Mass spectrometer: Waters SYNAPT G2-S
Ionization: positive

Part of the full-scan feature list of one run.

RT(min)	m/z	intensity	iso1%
7.08	737.452	6.7e4	37
7.08	721.478	6.3e4	40
7.08	125.000	3.7e4	-
7.08	86.096	2.6e4	-
7.08	496.340	1.6e4	-
7.08	864.514	1.6e4	72
7.08	98.984	1.5e4	-
7.13	627.535	2.8e6	40
7.13	341.305	2.0e5	19
7.13	909.547	1.1e5	47
7.13	549.488	3.5e4	-
7.13	690.506	3.0e4	-
7.13	269.227	2.3e4	20
7.13	759.625	1.7e4	-
7.13	645.545	1.6e4	-
7.13	887.563	1.6e4	-
7.18	683.501	1.0e5	-
7.23	740.523	8.8e5	33
7.23	599.504	5.0e5	36
7.23	313.273	7.4e4	-
7.23	762.506	6.6e4	-
7.23	653.550	2.0e4	-
7.31	784.585	2.0e6	45
7.31	822.541	4.8e5	39
7.31	806.567	3.7e5	37
7.31	834.600	2.8e4	51
7.31	763.469	1.9e4	-
7.36	603.535	9.6e5	33
7.36	812.544	4.2e5	40
7.36	577.519	6.4e4	37
7.36	834.527	4.8e4	45
7.36	885.546	3.7e4	-
7.36	770.510	1.5e4	-
7.46	766.538	2.7e5	40
7.46	625.520	1.3e5	41
7.46	339.289	3.1e4	19
7.56	808.583	9.9e5	43
7.56	716.522	1.8e5	36
7.56	575.504	1.7e5	37
7.56	846.540	1.3e5	44
7.56	830.567	1.0e5	46
7.56	738.504	2.1e4	-
7.61	784.586	8.6e6	52
7.61	806.567	1.4e6	37
7.61	822.541	1.3e6	39
7.61	184.073	2.3e5	-
7.61	746.569	1.5e5	40
7.61	763.467	4.9e4	42
7.61	747.494	4.1e4	42
7.61	874.555	3.2e4	48
7.66	788.543	4.0e4	43
7.79	796.585	6.9e4	46
7.79	742.538	3.2e4	45
7.79	601.519	2.8e4	41
7.79	834.598	2.2e4	-
7.79	666.602	1.7e4	43
7.84	810.601	3.8e5	43
7.84	848.556	8.8e4	45
7.84	832.582	4.5e4	48
7.94	629.551	2.9e5	38
7.94	685.517	1.1e5	41
7.94	669.544	1.6e4	-
7.99	441.298	4.3e4	30
7.99	353.079	3.4e4	-
8.04	413.266	7.1e4	24
8.04	429.240	3.2e4	-
8.04	457.272	2.6e4	-
8.04	301.141	1.9e4	-
8.09	772.585	7.1e4	44
8.09	766.538	3.8e4	47
8.09	810.541	2.2e4	48
8.09	625.519	2.1e4	48
8.14	337.106	2.2e5	16
8.27	784.585	6.4e5	42
8.27	810.601	3.6e5	42
8.27	731.606	3.1e5	36
8.27	822.541	1.2e5	42
8.27	806.566	8.0e4	43
8.27	769.559	6.6e4	42
8.27	753.588	6.2e4	-
8.27	848.556	6.1e4	47
8.27	832.581	3.9e4	52
8.27	629.550	2.8e4	45
8.27	814.560	1.6e4	-
8.32	834.600	9.7e5	45
8.32	872.556	1.9e5	46
8.32	856.583	1.1e5	46
8.42	734.569	2.4e6	36
8.42	772.525	3.8e5	39
8.42	756.551	2.5e5	36
8.42	713.452	1.9e4	-
8.47	522.597	3.9e4	38
8.63	629.550	5.1e4	40
8.68	760.585	1.4e7	57
8.68	782.567	2.2e6	39
8.68	798.541	2.1e6	38
8.68	184.073	6.4e5	4
8.68	723.493	6.9e4	39
8.68	739.468	6.8e4	43
8.68	760.971	5.9e4	24
